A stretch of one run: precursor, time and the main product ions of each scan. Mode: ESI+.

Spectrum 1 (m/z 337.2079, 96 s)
165.0935 6.0 / 187.0811 3.4 / 197.1177 3.3 / 202.0906 4.0 / 226.9683 4.0 / 231.0379 3.0 / 237.1572 2.4 / 251.0362 2.3 / 268.0919 2.9 / 337.2060 100.0

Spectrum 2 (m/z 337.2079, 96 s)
91.0501 100.0 / 94.0619 48.5 / 112.0724 48.8 / 145.0706 55.6 / 166.0752 75.5 / 170.0472 52.6 / 198.0859 59.4 / 256.0642 43.4 / 280.0730 51.7 / 284.0642 55.6

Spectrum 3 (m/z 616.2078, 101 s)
58.8914 24.7 / 152.0760 10.9 / 184.1163 12.1 / 288.0647 9.9 / 302.1470 9.9 / 501.0572 32.1 / 502.0680 10.6 / 598.2068 13.1 / 600.2350 10.5 / 616.2089 100.0

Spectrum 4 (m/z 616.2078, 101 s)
58.0709 26.8 / 107.0833 28.5 / 120.0568 26.7 / 121.0619 33.3 / 137.1057 100.0 / 138.1108 41.7 / 201.1101 23.6 / 227.0351 28.5 / 369.0503 24.3 / 489.1061 50.2

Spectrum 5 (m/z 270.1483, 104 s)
85.0635 8.6 / 151.0691 4.4 / 201.0299 4.4 / 206.1478 14.0 / 226.1053 3.2 / 230.1357 3.2 / 231.0209 6.5 / 237.0558 5.7 / 255.1261 4.1 / 270.1479 100.0

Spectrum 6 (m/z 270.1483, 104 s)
109.0459 48.7 / 110.0483 61.3 / 122.0572 47.9 / 125.0754 68.5 / 134.0578 100.0 / 139.1145 80.6 / 153.9912 58.5 / 206.1549 81.2 / 253.1322 55.4 / 270.1455 67.2

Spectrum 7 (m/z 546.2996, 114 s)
159.1175 6.8 / 171.0974 8.5 / 191.0450 5.5 / 288.1591 5.6 / 301.0979 6.1 / 306.8456 5.2 / 323.2041 4.8 / 426.2621 4.6 / 529.1212 5.2 / 546.3046 100.0

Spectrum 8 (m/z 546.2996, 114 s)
191.1615 4.4 / 205.1937 6.0 / 219.0842 4.7 / 366.2390 5.1 / 419.1266 6.2 / 468.2717 5.5 / 500.2809 5.9 / 528.2922 7.8 / 529.2974 6.8 / 546.3006 100.0

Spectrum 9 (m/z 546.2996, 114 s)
105.0693 72.9 / 232.1143 66.4 / 252.1632 62.4 / 293.0828 75.6 / 386.2599 71.9 / 411.0921 68.2 / 529.2858 70.9 / 529.3119 74.8 / 530.3080 90.5 / 546.2980 100.0

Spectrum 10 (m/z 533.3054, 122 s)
212.1054 3.7 / 219.0983 5.0 / 242.2926 4.0 / 316.0921 2.9 / 341.2301 1.9 / 489.2155 4.2 / 492.1956 2.3 / 502.1273 6.7 / 516.3214 4.2 / 533.3083 100.0

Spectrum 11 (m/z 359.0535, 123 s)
144.1006 3.2 / 244.0252 3.2 / 285.0446 5.8 / 285.0655 4.0 / 288.0823 3.9 / 329.9351 5.0 / 332.0010 3.3 / 341.1353 2.7 / 342.0471 5.6 / 359.0536 100.0

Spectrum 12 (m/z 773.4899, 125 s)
187.0545 2.1 / 398.2386 100.0 / 398.2989 4.2 / 398.3721 1.1 / 399.2380 22.2 / 399.4362 1.3 / 632.4037 1.7 / 664.2460 1.7 / 759.5450 4.4 / 773.4875 56.9

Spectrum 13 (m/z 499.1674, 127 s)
194.1163 3.5 / 357.0175 3.9 / 372.0677 17.4 / 373.0618 6.0 / 373.0799 3.2 / 401.1241 3.2 / 443.1170 3.5 / 469.0710 5.3 / 470.1501 2.7 / 499.1664 100.0

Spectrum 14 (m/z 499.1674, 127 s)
69.0662 6.2 / 219.1111 6.5 / 341.2700 5.9 / 372.0693 100.0 / 373.0686 10.5 / 374.0762 15.0 / 375.0602 5.2 / 387.1022 8.0 / 470.0540 4.7 / 499.1660 98.5

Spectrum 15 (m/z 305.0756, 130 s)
83.0846 18.6 / 135.1134 30.8 / 166.0876 29.8 / 211.0335 13.8 / 248.0678 15.3 / 248.9780 13.7 / 249.9994 14.6 / 259.1284 34.9 / 290.0392 13.3 / 305.0791 100.0

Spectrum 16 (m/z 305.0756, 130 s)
107.0837 100.0 / 111.1188 54.3 / 120.0862 37.8 / 123.1179 74.9 / 145.0987 53.8 / 195.1038 44.0 / 209.1289 48.0 / 233.0959 48.6 / 249.1896 40.8 / 262.0766 52.0

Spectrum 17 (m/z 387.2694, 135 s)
128.1069 5.2 / 146.0251 6.1 / 151.1085 3.2 / 172.1316 4.7 / 173.0798 4.3 / 251.1043 4.6 / 258.1069 4.2 / 358.1584 4.5 / 369.0998 8.6 / 387.2704 100.0

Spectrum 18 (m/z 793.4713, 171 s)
55.0548 3.0 / 107.0510 5.6 / 219.1770 5.7 / 458.1502 4.7 / 481.3903 1.8 / 552.2001 17.1 / 553.2000 2.6 / 608.2560 5.0 / 609.2638 2.4 / 793.4750 100.0

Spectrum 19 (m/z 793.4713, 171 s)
107.0481 26.0 / 163.1094 20.3 / 213.0883 17.6 / 219.1720 41.7 / 220.1759 9.5 / 458.1509 12.6 / 552.1962 100.0 / 553.1979 30.2 / 608.2531 16.2 / 793.4699 78.0

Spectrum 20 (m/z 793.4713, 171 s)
107.0490 100.0 / 108.0514 13.6 / 163.1105 65.2 / 213.0935 12.0 / 219.1727 89.1 / 220.1770 14.7 / 458.1526 39.5 / 459.1572 12.3 / 552.1906 12.1 / 553.2084 7.8

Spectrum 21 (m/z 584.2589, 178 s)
286.1302 25.9 / 287.1369 5.1 / 299.1399 100.0 / 300.1420 15.9 / 584.2645 25.0

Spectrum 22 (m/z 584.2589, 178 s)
211.0842 6.2 / 227.1163 5.1 / 269.0998 5.5 / 271.1073 6.2 / 271.1419 4.1 / 286.1298 17.7 / 287.1342 7.3 / 299.1394 100.0 / 300.1421 17.2 / 301.1441 4.6

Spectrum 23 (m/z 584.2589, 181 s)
210.0906 21.8 / 283.2549 11.9 / 286.1284 13.0 / 299.1352 65.3 / 392.3175 6.3 / 441.1926 12.8 / 493.2252 5.9 / 530.2896 12.9 / 541.2842 7.9 / 584.2647 100.0

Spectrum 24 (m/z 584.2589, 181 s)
87.0421 15.9 / 88.0447 29.1 / 286.1325 50.2 / 299.1367 100.0 / 300.1377 85.5 / 312.3067 16.9 / 441.2228 18.9 / 567.2650 16.1 / 567.4302 19.8 / 584.2621 54.1

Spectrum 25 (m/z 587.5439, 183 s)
184.0763 2.0 / 193.1281 2.4 / 212.1196 1.7 / 243.1193 4.7 / 463.4494 2.2 / 533.4260 2.2 / 551.4739 1.7 / 569.3744 1.3 / 585.2497 1.6 / 587.5472 100.0

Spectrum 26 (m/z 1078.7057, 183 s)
158.9574 1.6 / 242.2804 1.3 / 417.2253 1.1 / 621.7723 1.2 / 691.4085 1.0 / 776.4172 1.0 / 835.5731 1.1 / 931.6420 1.2 / 943.9766 1.7 / 1078.7140 100.0

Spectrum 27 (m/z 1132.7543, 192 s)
627.3970 0.8 / 850.5916 0.9 / 858.8810 1.2 / 887.6130 0.9 / 939.6875 0.9 / 987.6874 1.3 / 1089.7439 0.7 / 1127.6370 0.7 / 1132.7620 100.0

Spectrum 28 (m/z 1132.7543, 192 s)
115.0723 3.3 / 261.1701 1.0 / 265.0910 0.8 / 332.1879 0.9 / 620.4623 1.2 / 661.4019 1.2 / 673.1828 0.9 / 839.4457 1.4 / 1129.3793 0.7 / 1132.7610 100.0

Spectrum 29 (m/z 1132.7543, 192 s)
59.0473 2.0 / 218.1577 1.8 / 341.0228 1.6 / 371.0964 1.8 / 559.3931 1.6 / 627.3946 2.1 / 737.4920 1.7 / 761.4785 1.8 / 985.6699 1.6 / 1132.7620 100.0

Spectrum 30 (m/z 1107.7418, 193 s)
290.1902 1.0 / 811.7362 0.9 / 974.9601 1.0 / 1092.4087 0.6 / 1107.7500 100.0

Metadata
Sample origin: Antarctic bacteria
Mass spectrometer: Agilent QTOF
This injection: treatment: untreated control; medium: YES
Data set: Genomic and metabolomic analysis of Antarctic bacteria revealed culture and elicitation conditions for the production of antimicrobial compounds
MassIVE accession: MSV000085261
